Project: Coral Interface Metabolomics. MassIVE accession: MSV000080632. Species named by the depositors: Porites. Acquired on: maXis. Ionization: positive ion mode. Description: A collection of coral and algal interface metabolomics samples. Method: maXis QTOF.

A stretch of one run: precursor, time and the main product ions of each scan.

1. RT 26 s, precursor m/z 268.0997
质荷比,相对强度
94.0253,0.04
102.9170,0.04
119.0232,0.10
125.9169,0.04
136.0519,1.00
137.0359,0.08
137.0532,0.15
207.0547,0.05

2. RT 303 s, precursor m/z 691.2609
质荷比,相对强度
195.0063,0.09
341.2015,0.09
366.8677,0.10
378.2325,0.09
417.1910,0.12
421.0572,0.09
450.7025,0.12
471.9514,0.08
486.8979,0.09
531.2000,0.08
534.0031,0.09
573.2328,0.09
600.2237,0.14
601.2202,0.10
641.6371,0.09
659.2162,0.08
660.2419,0.12
661.2449,0.09
673.2442,0.16
674.2627,0.17
687.7610,0.09
691.2581,1.00

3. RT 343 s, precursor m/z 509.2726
质荷比,相对强度
82.9294,0.14
91.0381,0.16
131.0752,0.14
138.0836,0.15
154.1867,0.12
155.0717,0.15
169.0952,0.12
171.1073,0.13
173.1286,0.17
178.0838,0.14
211.0847,0.14
219.1728,0.13
244.0760,0.13
246.8573,0.13
267.1088,0.13
281.1787,0.15
347.2216,0.13
357.1812,0.14
403.9474,0.17
404.9148,0.14
457.1528,0.12
509.2705,1.00

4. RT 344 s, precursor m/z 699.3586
质荷比,相对强度
93.0600,0.08
134.0923,0.06
173.1259,0.07
181.0916,0.08
221.0664,0.08
232.9322,0.06
241.0912,0.07
261.2187,0.07
267.1153,0.07
283.1656,0.07
334.8820,0.07
335.2132,0.07
357.2037,0.07
370.2184,0.07
387.2081,0.08
510.2617,0.07
537.3071,0.16
586.5616,0.08
599.3406,0.07
610.5271,0.07
640.1977,0.07
699.3571,1.00

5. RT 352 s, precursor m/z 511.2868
质荷比,相对强度
87.0274,0.10
104.0943,0.09
105.0580,0.10
121.0853,0.11
185.0344,0.09
210.9723,0.09
221.0695,0.09
231.0732,0.09
257.1448,0.10
262.1515,0.11
280.0334,0.09
281.1023,0.12
306.1718,0.09
310.2550,0.10
315.1024,0.09
317.9318,0.09
331.1567,0.10
367.1727,0.09
403.0413,0.11
405.1792,0.09
496.1975,0.09
511.2877,1.00

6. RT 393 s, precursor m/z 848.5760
质荷比,相对强度
104.0940,0.27
105.1026,0.07
445.2696,0.24
446.2747,0.21
483.3709,0.04
504.3402,1.00
504.4247,0.05
505.3444,0.34
506.3502,0.09

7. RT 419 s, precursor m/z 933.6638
质荷比,相对强度
294.3077,0.07
312.3235,0.04
425.2950,0.05
448.3125,0.09
450.3281,0.06
466.3269,1.00
467.3320,0.35
468.3391,0.21

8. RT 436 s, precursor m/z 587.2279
质荷比,相对强度
123.0311,0.10
141.0356,0.09
155.0616,0.10
235.1399,0.09
252.8872,0.09
285.1122,0.09
357.2808,0.09
381.2444,0.11
397.3181,0.10
459.1862,0.10
482.2062,0.10
483.2258,0.12
484.2190,0.10
485.2297,0.09
487.2198,0.11
511.2006,0.14
511.3484,0.10
527.2047,0.09
543.2493,0.11
544.2408,0.24
544.4211,0.10
587.2208,1.00

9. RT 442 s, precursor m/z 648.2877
质荷比,相对强度
104.0949,0.21
131.0000,0.14
146.9697,0.13
149.0800,0.15
153.0432,0.12
158.0465,0.13
168.9503,0.12
204.0476,0.14
236.1377,0.15
237.1591,0.13
251.1609,0.14
263.0917,0.13
345.1602,0.12
347.1945,1.00
348.1965,0.25
379.2456,0.13
473.2997,0.83
474.2952,0.31
480.3224,0.12
489.2599,0.13
532.3721,0.99
533.3698,0.14

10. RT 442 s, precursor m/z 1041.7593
质荷比,相对强度
86.0820,0.07
104.0939,0.40
258.8206,0.07
307.2643,0.06
325.2140,0.06
366.0985,0.07
449.2137,0.07
473.2989,0.15
510.3984,0.09
532.3710,1.00
533.3736,0.29
533.4575,0.08
534.4250,0.06
590.3276,0.06
592.3331,0.07
624.3817,0.07
706.2331,0.07
722.4321,0.08
750.9677,0.06
761.1725,0.06
833.2266,0.06
1041.7729,0.09

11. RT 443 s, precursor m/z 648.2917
质荷比,相对强度
71.9383,0.10
104.0966,0.11
119.0744,0.10
141.8988,0.11
146.9807,0.10
159.1082,0.09
173.1260,0.09
184.0680,0.17
221.1462,0.10
295.1144,0.09
303.2082,0.10
331.2144,0.11
344.1418,0.11
347.1918,0.47
348.1935,0.13
355.2303,0.14
365.1563,0.12
473.3009,1.00
474.3046,0.31
532.3716,0.41
533.3740,0.15
534.3730,0.11

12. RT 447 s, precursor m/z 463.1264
质荷比,相对强度
138.8933,0.11
140.9817,0.22
141.0076,0.11
149.0321,0.13
197.0329,0.11
223.0606,0.17
224.0534,0.12
225.0385,0.50
226.0353,0.18
243.9180,0.11
281.0376,0.11
283.8757,0.11
285.0160,0.12
288.0138,0.11
294.3113,0.10
299.0569,1.00
300.0599,0.22
301.0465,0.12
317.1775,0.22
322.0856,0.10
364.2950,0.12
366.1528,0.10

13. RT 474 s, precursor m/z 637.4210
质荷比,相对强度
121.0544,0.05
134.0092,0.06
183.1087,0.06
249.1453,0.05
262.2538,0.05
278.1994,0.05
283.1631,0.05
295.1614,0.10
354.2075,0.07
394.9281,0.05
406.2473,0.06
423.2252,0.07
513.2288,0.06
528.3348,0.07
531.9461,0.05
544.2534,0.06
545.3671,0.06
545.4830,0.06
559.2350,0.10
560.2419,0.06
619.2568,0.07
637.4196,1.00

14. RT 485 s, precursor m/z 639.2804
质荷比,相对强度
134.0921,0.16
211.9835,0.16
216.1135,0.18
222.1195,0.15
262.2503,0.20
371.1650,0.18
493.2567,0.19
494.2536,0.17
494.2652,0.15
503.2469,0.22
537.2529,0.16
538.2429,0.17
547.2278,0.20
551.2639,0.20
552.2750,1.00
553.2760,0.51
561.3922,0.15
579.2675,0.36
580.2557,0.21
608.2463,0.20
608.2866,0.20
639.2773,0.22

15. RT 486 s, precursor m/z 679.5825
质荷比,相对强度
118.1322,0.05
164.9251,0.05
184.0790,0.05
283.8778,0.05
295.0862,0.05
302.8681,0.05
333.2686,0.15
349.2301,0.05
349.3192,0.04
350.8070,0.05
351.2812,1.00
352.2849,0.26
352.3800,0.04
354.1173,0.05
363.1750,0.05
370.2964,0.05
373.2701,0.14
373.3125,0.06
374.2735,0.12
392.3089,0.04
500.1046,0.04
561.2692,0.04

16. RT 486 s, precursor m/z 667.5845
质荷比,相对强度
161.0925,0.07
184.0620,0.07
207.0971,0.07
288.3027,0.07
290.2062,0.07
337.1023,0.20
337.2644,0.14
338.1129,0.27
339.0521,0.06
339.1033,0.07
339.2831,1.00
340.1034,0.07
340.2882,0.19
340.3216,0.07
341.2931,0.15
349.2747,0.10
351.2806,0.18
367.0952,0.07
373.2614,0.11
374.3059,0.07
431.2288,0.13
503.8413,0.06

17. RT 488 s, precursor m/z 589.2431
质荷比,相对强度
96.9099,0.05
185.0670,0.06
223.7997,0.06
351.1389,0.05
386.2302,0.06
441.3064,0.06
459.3096,0.05
462.2368,0.05
470.1903,0.05
474.2746,0.06
482.3503,0.05
485.2359,0.15
486.2421,0.08
489.2202,0.05
529.2180,0.20
530.2217,0.06
531.2384,0.07
533.2512,0.17
565.2234,0.05
565.3008,0.05
575.2728,0.06
589.2403,1.00

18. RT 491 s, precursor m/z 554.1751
质荷比,相对强度
151.9947,0.18
207.0252,0.14
223.0567,1.00
224.0563,0.18
225.0378,0.47
226.0345,0.13
227.0372,0.15
266.9973,0.18
281.0454,0.13
282.0532,0.17
285.0061,0.26
286.9958,0.22
299.0564,0.33
300.0599,0.27
301.0487,0.26
301.2092,0.14
355.0671,0.58
356.0687,0.41
357.0653,0.31
371.1036,0.22
372.0926,0.14
373.0779,0.15

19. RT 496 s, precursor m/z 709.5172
质荷比,相对强度
80.9356,0.12
149.1219,0.11
201.0268,0.09
219.1411,0.10
223.0874,0.12
255.1123,0.10
258.8088,0.09
317.3230,0.12
355.0476,0.09
377.1633,0.14
377.2393,1.00
378.2401,0.17
378.2915,0.10
379.2482,0.15
381.2957,0.10
477.2229,0.10
532.3593,0.09
564.0732,0.08
595.1934,0.09
631.2029,0.10
706.4683,0.13
707.3457,0.09

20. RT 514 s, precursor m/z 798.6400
质荷比,相对强度
132.0784,0.11
146.0419,0.12
164.9176,0.14
184.0662,1.00
185.0700,0.17
186.0635,0.11
203.1738,0.14
224.0138,0.12
241.1494,0.14
283.1953,0.14
321.1541,0.12
344.7941,0.17
419.9925,0.12
451.2589,0.12
485.3936,0.11
540.3047,0.13
545.0931,0.14
560.1871,0.13
566.5568,0.13
590.5924,0.14
739.1495,0.11
798.6373,0.27

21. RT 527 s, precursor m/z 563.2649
质荷比,相对强度
121.0897,0.13
123.1064,0.14
155.0768,0.17
187.1394,0.14
231.2032,0.14
278.1438,0.13
291.1699,0.14
445.2668,0.19
480.2680,0.13
483.2687,0.13
502.9645,0.16
503.2407,1.00
504.2508,0.35
504.8745,0.15
505.2600,0.22
513.2076,0.18
520.2660,0.14
531.2458,0.29
531.3051,0.17
532.2383,0.18
560.5180,0.15
563.2680,0.34

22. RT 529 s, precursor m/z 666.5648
质荷比,相对强度
144.0919,0.19
149.1215,0.14
153.1639,0.16
184.0669,0.13
187.1120,0.14
191.0292,0.17
195.1729,0.12
196.8568,0.12
209.8734,0.12
293.2819,0.14
297.1990,0.28
298.1972,0.17
319.2231,0.13
327.1459,0.14
368.3389,0.14
517.2004,0.13
520.4185,0.14
521.4406,0.12
572.8398,0.12
595.9243,0.14
607.2733,0.15
666.5677,1.00

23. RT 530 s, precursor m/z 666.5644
质荷比,相对强度
85.0131,0.16
119.0721,0.13
122.0892,0.17
137.0365,0.13
150.9984,0.14
153.1588,0.15
177.1552,0.16
184.0623,0.14
205.1936,0.13
211.0382,0.15
257.1698,0.13
293.2719,0.18
297.2014,0.26
299.1540,0.15
309.2118,0.16
313.2026,0.13
321.2290,0.14
323.1223,0.14
349.3160,0.17
475.2385,0.22
663.2099,0.14
666.5644,1.00

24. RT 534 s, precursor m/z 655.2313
质荷比,相对强度
109.0922,0.16
117.0806,0.17
165.1596,0.17
165.9179,0.17
198.0023,0.14
207.1665,0.27
283.2597,0.17
316.7633,0.18
386.7785,0.16
536.1926,0.20
559.2361,0.39
567.2258,0.15
595.2094,0.52
596.2071,0.25
597.2014,0.28
605.2739,0.18
620.2601,0.45
623.1971,0.32
627.2494,0.18
652.5467,0.65
653.5630,0.29
655.2342,1.00

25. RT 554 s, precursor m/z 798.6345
质荷比,相对强度
58.0278,0.10
86.0841,0.13
147.0460,0.09
168.9327,0.13
177.1489,0.10
184.0674,1.00
185.0701,0.09
186.0668,0.11
207.1953,0.09
254.8359,0.10
318.9998,0.11
365.2062,0.11
395.2534,0.13
479.3831,0.10
506.0905,0.11
538.9443,0.09
547.6413,0.10
554.8148,0.10
632.3914,0.10
680.2237,0.12
693.5139,0.10
780.4912,0.10

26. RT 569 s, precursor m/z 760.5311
质荷比,相对强度
150.8546,0.09
164.9123,0.08
192.9154,0.09
202.0219,0.09
256.8170,0.08
260.7973,0.08
332.9051,0.08
364.8228,0.09
367.2628,0.08
374.7292,0.08
390.7057,0.09
430.6961,0.15
438.6955,0.08
461.8175,0.09
482.5156,0.08
492.6522,0.24
498.6520,0.08
546.6100,0.20
548.5994,0.18
550.6019,0.08
598.4823,0.08
760.5311,1.00

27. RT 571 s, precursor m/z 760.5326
质荷比,相对强度
173.1097,0.08
184.0629,0.15
196.8673,0.09
211.0378,0.09
251.8856,0.09
259.2681,0.10
319.7977,0.08
352.1374,0.08
370.7466,0.10
372.7409,0.12
381.7615,0.08
428.6909,0.07
432.6912,0.23
434.6822,0.11
480.5480,0.08
490.5482,0.08
492.6528,0.14
545.4406,0.08
546.6187,0.19
548.6019,0.15
743.5325,0.08
760.5316,1.00

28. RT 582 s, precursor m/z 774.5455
质荷比,相对强度
85.0117,0.03
101.0495,0.04
156.9087,0.03
158.0639,0.03
168.0237,0.04
181.0190,0.03
184.0626,0.05
256.8224,0.05
318.7607,0.04
369.9498,0.03
372.7240,0.05
374.7328,0.05
430.6898,0.03
450.6701,0.03
455.7077,0.03
522.3157,0.04
543.2796,0.03
548.6107,0.06
599.4316,0.03
614.4811,0.03
713.0688,0.03
774.5472,1.00

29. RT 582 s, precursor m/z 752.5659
质荷比,相对强度
145.0896,0.16
179.1675,0.18
231.2054,0.25
257.2197,0.72
258.2221,0.36
274.2428,0.27
275.2310,0.40
280.2581,1.00
281.2613,0.17
318.2782,0.19
322.2601,0.17
376.3164,0.30
376.7256,0.16
394.3308,0.28
432.6918,0.27
434.6740,0.17
486.6598,0.19
536.4815,0.16
554.4968,0.39
555.4939,0.25
572.5041,0.46
573.5248,0.18

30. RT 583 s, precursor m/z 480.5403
质荷比,相对强度
102.0815,0.14
116.9813,0.13
137.1435,0.12
140.9859,0.15
147.9921,0.13
158.9525,0.12
167.0691,0.13
168.0341,0.12
209.0732,0.17
219.0547,0.13
228.2280,0.18
237.1162,0.12
242.8414,0.14
253.0515,0.12
256.2598,0.26
257.2654,0.13
270.0959,0.17
312.3271,0.12
326.3297,0.13
381.1874,0.12
423.2293,0.12
480.5381,1.00

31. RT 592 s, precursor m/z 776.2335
质荷比,相对强度
167.0486,0.34
223.0581,0.80
224.0594,0.33
281.0488,0.21
285.0052,0.25
297.0808,0.33
298.0784,0.28
299.0594,0.55
300.0572,0.24
301.0620,0.26
341.0080,0.23
355.0685,0.92
356.0658,1.00
357.0698,0.52
359.0272,0.59
360.0275,0.46
371.1003,0.81
372.0988,0.41
373.0869,0.47
429.0864,0.35
431.0888,0.22
445.1219,0.29

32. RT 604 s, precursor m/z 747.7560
质荷比,相对强度
80.9338,0.18
150.0555,0.18
196.8572,0.21
254.8176,0.38
320.8419,0.19
369.7827,0.27
370.7415,0.22
371.7724,0.28
372.7329,1.00
374.7324,0.39
402.9460,0.18
423.7423,0.18
425.7411,0.20
427.7339,0.54
428.7024,0.28
430.6983,0.32
432.6904,0.31
478.7383,0.18
480.7371,0.22
480.7595,0.23
482.7342,0.20
483.7040,0.28

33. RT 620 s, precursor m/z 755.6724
质荷比,相对强度
203.1686,0.13
254.8152,0.19
256.8162,0.21
259.2420,0.16
271.1071,0.13
276.2632,0.48
338.3382,0.15
372.7420,0.28
374.7311,0.21
378.7317,0.17
430.6944,0.29
432.6903,1.00
434.6916,0.24
436.6808,0.41
486.6583,0.43
487.6901,0.17
488.6558,0.85
490.6537,0.67
544.6158,0.28
546.6184,0.21
558.5250,0.28
577.5444,0.14

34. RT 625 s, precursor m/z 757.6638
质荷比,相对强度
254.8144,0.35
256.0672,0.26
256.8175,0.58
258.8160,0.38
276.0312,0.26
342.7661,0.23
372.7373,0.24
376.7187,0.49
378.7208,0.26
428.6932,0.45
430.6963,0.43
432.6944,0.50
434.6864,1.00
436.6862,0.42
440.6790,0.27
454.3500,0.23
463.2234,0.36
488.6517,0.86
543.6542,0.25
544.6123,0.26
546.6049,0.61
711.0147,0.24

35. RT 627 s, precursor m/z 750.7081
质荷比,相对强度
101.0535,0.14
148.9488,0.16
233.0166,0.14
254.8178,0.20
256.8175,0.19
312.7763,0.15
316.7722,0.15
372.7373,0.22
374.7327,0.34
376.7257,0.32
376.8719,0.14
425.7397,0.18
427.7330,0.31
428.6991,0.48
429.7392,0.19
430.6949,1.00
432.6923,0.62
434.6908,0.54
481.6989,0.16
483.6927,0.25
486.6565,0.27
488.6509,0.22

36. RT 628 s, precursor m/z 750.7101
质荷比,相对强度
198.8579,0.26
254.8228,0.23
256.8155,0.20
314.7913,0.17
316.7715,0.40
369.7858,0.25
370.7354,0.23
371.7724,0.19
372.7347,1.00
374.7335,0.40
376.7274,0.22
425.7343,0.23
427.7427,0.36
428.6956,0.63
429.7293,0.39
430.6936,0.73
432.6864,0.52
480.7416,0.22
483.6860,0.22
485.6945,0.21
486.6595,0.17
488.6524,0.47

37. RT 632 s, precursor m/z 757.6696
质荷比,相对强度
223.0551,0.19
254.8175,0.15
256.8422,0.14
309.8570,0.14
314.7809,0.15
372.7372,0.19
374.7419,0.14
376.7447,0.20
428.7065,0.17
430.6928,0.22
432.6945,0.60
434.6921,0.60
436.6879,0.14
486.6592,0.14
487.6937,0.19
488.6524,0.59
490.6546,1.00
492.6514,0.44
544.6185,0.30
546.6171,0.35
548.6121,0.19
587.5537,0.14

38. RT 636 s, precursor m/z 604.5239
质荷比,相对强度
75.9159,0.14
89.0475,0.12
103.9906,0.13
178.1100,0.11
196.0901,0.13
198.9848,0.16
204.0844,0.12
209.0214,0.13
258.8172,0.14
259.1307,0.17
322.2664,0.12
346.1760,0.13
373.7795,0.11
428.2621,0.11
477.4222,0.38
478.4293,0.15
479.4452,0.11
531.0478,0.11
548.6213,0.12
553.2360,0.11
571.2935,0.11
604.5275,1.00

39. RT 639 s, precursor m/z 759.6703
质荷比,相对强度
184.0683,0.18
254.8167,0.45
256.8175,0.27
258.8193,0.28
370.7309,0.28
372.7404,0.43
374.7361,0.24
386.7122,0.29
428.6965,0.49
430.6989,0.37
432.6964,0.62
434.6922,0.40
436.6901,0.60
443.7106,0.21
486.6600,0.30
488.6523,0.40
490.6507,1.00
544.6200,0.31
546.6132,0.61
548.6096,0.48
550.6103,0.20
587.5490,0.26

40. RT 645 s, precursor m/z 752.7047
质荷比,相对强度
104.0310,0.15
269.8213,0.17
301.0684,0.16
312.7765,0.19
372.7336,0.19
374.7301,0.47
376.7289,0.20
378.7321,0.23
427.7314,0.15
428.6922,0.50
429.7256,0.27
430.6904,0.96
431.7382,0.17
432.6907,1.00
434.6880,0.60
480.7373,0.24
483.6960,0.35
485.6896,0.25
486.6542,0.21
488.6506,0.34
490.6540,0.58
544.6114,0.16

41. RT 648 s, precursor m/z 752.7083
质荷比,相对强度
254.8170,0.14
258.8159,0.12
312.7818,0.12
314.8309,0.13
370.7401,0.20
372.7303,0.32
374.7343,0.36
376.7277,0.15
383.7610,0.13
427.7440,0.28
428.7034,0.34
429.7361,0.18
430.6986,0.71
432.6912,1.00
434.6844,0.39
483.7013,0.17
485.6975,0.20
486.6571,0.20
487.6949,0.19
488.6521,0.31
490.6508,0.19
538.7030,0.14

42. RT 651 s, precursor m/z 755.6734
质荷比,相对强度
256.8164,0.40
258.8102,0.14
314.7796,0.14
374.7329,0.17
376.7243,0.19
376.8093,0.14
428.6939,0.17
430.6989,0.52
431.7340,0.14
432.6902,0.85
434.6892,0.69
436.6902,0.19
439.1213,0.15
483.6963,0.15
485.7015,0.19
486.6575,0.24
487.6949,0.26
488.6570,0.85
490.6512,1.00
492.6521,0.36
510.9982,0.14
546.6161,0.37

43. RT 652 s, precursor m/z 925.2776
质荷比,相对强度
222.0792,0.11
295.0997,0.11
297.0769,0.14
299.0669,0.18
355.0691,0.14
356.0631,0.12
357.0728,0.14
371.1004,1.00
372.1046,0.34
429.0861,0.31
430.0843,0.17
443.2567,0.11
445.1165,0.51
446.1264,0.19
447.1132,0.22
485.3304,0.13
488.6601,0.13
520.1434,0.12
577.1342,0.12
629.1025,0.10
921.9937,0.15
925.2870,0.14

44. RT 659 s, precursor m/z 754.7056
质荷比,相对强度
256.8161,0.33
314.7733,0.18
316.7703,0.19
370.7365,0.19
372.7351,0.32
374.7341,0.35
428.7006,0.21
429.7350,0.17
430.6965,0.62
432.6897,0.75
434.6942,0.55
481.6917,0.21
485.6944,0.28
486.6526,0.35
487.6981,0.17
488.6559,1.00
489.6967,0.26
490.6519,0.73
543.6384,0.26
544.6057,0.15
546.6174,0.32
637.4612,0.15

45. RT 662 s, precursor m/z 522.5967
质荷比,相对强度
80.9302,0.10
87.8717,0.11
112.0630,0.11
125.0575,0.10
138.8957,0.08
140.8920,0.12
146.9979,0.09
149.0781,0.11
181.1830,0.11
198.8552,0.15
233.0199,0.11
252.1109,0.12
271.3139,0.09
301.1699,0.10
337.1055,0.10
351.1216,0.09
369.7909,0.09
374.2078,0.09
407.2471,0.11
448.2842,0.09
482.2079,0.12
522.5934,1.00

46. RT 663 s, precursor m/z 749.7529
质荷比,相对强度
195.1483,0.17
220.8452,0.16
254.8163,0.37
256.8183,0.37
316.7856,0.18
372.7392,0.75
374.7303,0.59
376.7298,0.40
378.7144,0.20
424.7802,0.16
425.7430,0.40
427.7374,0.63
428.7000,0.47
429.7411,0.28
430.6958,1.00
432.6917,0.51
434.6888,0.21
482.7474,0.17
483.7003,0.31
484.7256,0.26
486.6585,0.17
605.4650,0.16

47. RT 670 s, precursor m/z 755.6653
质荷比,相对强度
196.8600,0.19
254.8158,0.47
256.8156,0.47
266.1769,0.16
337.1009,0.17
372.7284,0.22
374.7331,0.22
376.7274,0.18
430.6970,0.51
431.7434,0.15
432.6916,0.50
434.6902,0.40
436.6866,0.25
485.6981,0.16
486.6553,0.51
487.6878,0.23
488.6549,1.00
540.6888,0.17
541.6398,0.23
543.6624,0.23
546.6130,0.22
607.3870,0.19

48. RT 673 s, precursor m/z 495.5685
质荷比,相对强度
87.0297,0.39
109.0928,0.47
144.1321,0.44
145.0932,0.39
175.0365,0.35
176.0558,0.42
198.8696,0.44
203.0025,0.37
233.0727,0.37
240.2753,0.44
242.2922,0.47
258.8064,0.37
265.1353,0.38
284.2997,0.37
285.2921,0.38
289.0990,0.35
302.1239,0.39
305.1306,0.37
375.1596,0.37
432.8026,0.41
461.3687,0.53
495.5655,1.00

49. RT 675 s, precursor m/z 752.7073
质荷比,相对强度
80.9423,0.14
164.0377,0.14
254.8219,0.20
316.7836,0.15
372.7316,0.35
374.7345,0.62
378.7390,0.15
415.9398,0.14
425.7285,0.17
427.7335,0.26
428.6953,0.42
429.7322,0.42
430.6944,0.91
432.6905,1.00
432.7613,0.14
434.6837,0.39
453.7191,0.15
483.6938,0.47
485.6953,0.19
486.6574,0.36
487.6854,0.40
488.6515,0.48

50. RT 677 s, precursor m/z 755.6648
质荷比,相对强度
138.8905,0.17
196.8542,0.52
198.8567,0.20
242.2775,0.16
254.8160,0.30
256.8167,0.42
370.7378,0.20
374.7340,0.37
428.6974,0.19
430.6901,0.75
432.6930,0.51
434.4386,0.20
434.6895,0.58
436.6844,0.26
480.7274,0.19
485.7008,0.35
486.6580,0.24
487.7747,0.16
488.6513,1.00
490.6506,0.79
541.6450,0.23
546.6072,0.17

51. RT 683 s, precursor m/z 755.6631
质荷比,相对强度
160.1746,0.19
191.1157,0.20
196.8626,0.26
256.8145,0.25
258.8105,0.24
290.1135,0.19
372.7294,0.60
374.7233,0.37
376.7252,0.31
380.7910,0.36
428.6910,0.21
429.7338,0.24
430.6952,0.52
432.6877,1.00
434.6848,0.70
436.6829,0.37
467.2997,0.19
480.7313,0.20
486.6537,0.29
487.6885,0.40
489.6902,0.28
492.6502,0.37

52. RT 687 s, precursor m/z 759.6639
质荷比,相对强度
195.0841,0.13
254.8194,0.37
256.8170,0.21
272.8216,0.12
312.7827,0.21
355.1592,0.12
370.7361,0.28
372.7332,0.14
374.7359,0.24
376.7310,0.31
430.6945,0.44
432.6934,0.49
434.6895,0.23
436.6788,0.18
488.6533,0.41
490.6510,1.00
492.6501,0.64
544.6180,0.17
546.6198,0.21
548.6096,0.44
550.6116,0.28
604.5753,0.16

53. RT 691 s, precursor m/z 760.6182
质荷比,相对强度
98.0580,0.12
202.0585,0.15
216.0840,0.13
312.8115,0.14
432.7062,0.15
433.2246,0.12
434.7025,0.13
436.6892,0.16
486.6638,0.15
489.6979,0.15
494.7141,0.13
541.6581,0.19
543.6489,0.14
544.6125,0.17
545.6486,0.25
546.6118,0.74
548.6079,1.00
550.6018,0.36
552.6180,0.23
599.6097,0.20
604.5633,0.35
757.3640,0.13

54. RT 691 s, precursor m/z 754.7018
质荷比,相对强度
254.8121,0.24
256.8172,0.44
314.7759,0.19
357.8678,0.15
372.7282,0.21
374.7289,0.45
385.9052,0.15
428.6965,0.15
429.7189,0.20
430.6958,0.46
432.6902,0.91
434.6862,0.48
436.6944,0.15
436.7321,0.15
485.6938,0.20
486.6523,0.52
487.6856,0.30
488.6535,1.00
489.7019,0.16
492.6563,0.30
506.3249,0.16
540.6727,0.19

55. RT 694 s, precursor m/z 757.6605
质荷比,相对强度
103.9981,0.15
196.8573,0.17
254.8176,0.39
256.8155,0.29
312.7953,0.22
319.1498,0.15
372.7352,0.24
374.7281,0.21
388.7285,0.15
428.6971,0.24
430.6906,0.47
432.6858,0.30
434.6833,0.35
434.7621,0.15
436.6992,0.15
487.6872,0.18
488.6560,1.00
543.6488,0.18
544.6135,0.25
546.6079,0.18
548.6023,0.45
550.5978,0.22

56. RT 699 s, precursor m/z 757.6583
质荷比,相对强度
196.8724,0.16
254.8168,0.34
256.8120,0.23
274.1580,0.12
357.8671,0.12
372.7368,0.20
374.7309,0.29
376.7371,0.14
428.6879,0.17
430.6955,0.48
430.7612,0.12
432.6897,0.50
434.6949,0.25
436.6920,0.15
485.6873,0.13
486.6549,0.19
487.6988,0.15
488.6524,1.00
543.6555,0.18
544.6080,0.30
546.6072,0.28
554.7171,0.14

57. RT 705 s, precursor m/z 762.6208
质荷比,相对强度
147.0483,0.17
196.8597,0.17
198.8629,0.17
254.8174,0.35
254.8452,0.23
256.8121,0.25
258.8081,0.28
370.7355,0.26
372.7392,0.20
374.7329,0.27
376.7261,0.21
428.7104,0.21
430.6934,0.28
432.6909,0.26
434.6932,0.22
488.6566,0.47
490.6532,0.88
546.6119,0.62
548.6111,1.00
550.6115,0.44
604.5700,0.18
633.3112,0.17

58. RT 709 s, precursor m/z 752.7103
质荷比,相对强度
193.9923,0.13
197.0668,0.27
254.8206,0.33
286.8248,0.14
316.7830,0.14
370.7543,0.18
372.7350,0.26
374.7336,0.25
376.7325,0.13
427.7445,0.19
428.7036,0.17
429.7325,0.25
430.6982,1.00
432.6942,0.68
434.6920,0.54
483.7040,0.15
484.7178,0.13
485.7006,0.13
486.6621,0.53
488.6578,0.53
541.6748,0.17
544.6292,0.13

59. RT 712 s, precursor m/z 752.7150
质荷比,相对强度
125.0578,0.20
196.8548,0.29
200.8608,0.22
254.8201,0.25
256.8157,0.32
258.8098,0.26
372.7358,0.37
374.7347,0.31
428.7041,0.46
429.7344,0.33
430.6974,1.00
432.6958,0.67
434.6907,0.85
482.7372,0.22
485.6994,0.29
486.6592,0.55
487.6938,0.50
488.6507,0.74
488.6959,0.22
490.6519,0.27
541.6499,0.20
544.6368,0.28

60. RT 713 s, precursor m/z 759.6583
质荷比,相对强度
173.1389,0.15
186.1098,0.13
200.8457,0.13
254.8238,0.38
256.8129,0.15
312.7702,0.15
370.7428,0.15
372.7293,0.25
428.6933,0.21
430.7011,0.29
431.1883,0.13
432.6904,0.34
436.7014,0.16
488.6562,0.52
490.6519,1.00
503.3070,0.13
544.5961,0.22
544.6302,0.13
546.6136,0.29
548.6117,0.37
550.6029,0.25
699.3036,0.13

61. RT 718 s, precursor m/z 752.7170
质荷比,相对强度
85.1146,0.14
169.0282,0.15
198.8556,0.21
254.8151,0.17
370.7412,0.16
372.7327,0.39
374.7304,0.34
376.7267,0.28
428.7000,0.36
429.7387,0.16
430.6963,0.90
432.6906,1.00
434.6898,0.43
483.6971,0.33
484.7496,0.20
485.7073,0.30
486.3194,0.18
486.6556,0.49
487.6940,0.18
488.6603,0.52
490.6564,0.34
544.6223,0.15

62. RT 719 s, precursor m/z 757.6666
质荷比,相对强度
190.0059,0.16
198.8592,0.22
233.8740,0.16
243.9489,0.17
254.8142,0.19
256.8102,0.34
374.7288,0.20
428.7011,0.25
430.6996,0.25
432.6909,0.24
434.6860,0.55
436.6791,0.17
486.6611,0.28
487.6859,0.17
488.6570,1.00
490.6547,0.87
492.6536,0.35
494.9232,0.15
544.6222,0.23
546.6154,0.29
548.6072,0.54
641.5169,0.18

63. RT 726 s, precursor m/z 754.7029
质荷比,相对强度
196.8559,0.19
254.8180,0.17
256.8147,0.36
312.7776,0.15
370.7292,0.28
372.7347,0.24
376.7296,0.16
378.7311,0.17
428.6962,0.25
428.7257,0.17
430.6928,0.69
432.6908,1.00
434.6902,0.33
434.7499,0.16
485.6994,0.45
486.6580,0.30
487.6955,0.24
488.6528,0.91
490.6516,0.44
540.6998,0.16
546.6103,0.22
636.4306,0.16
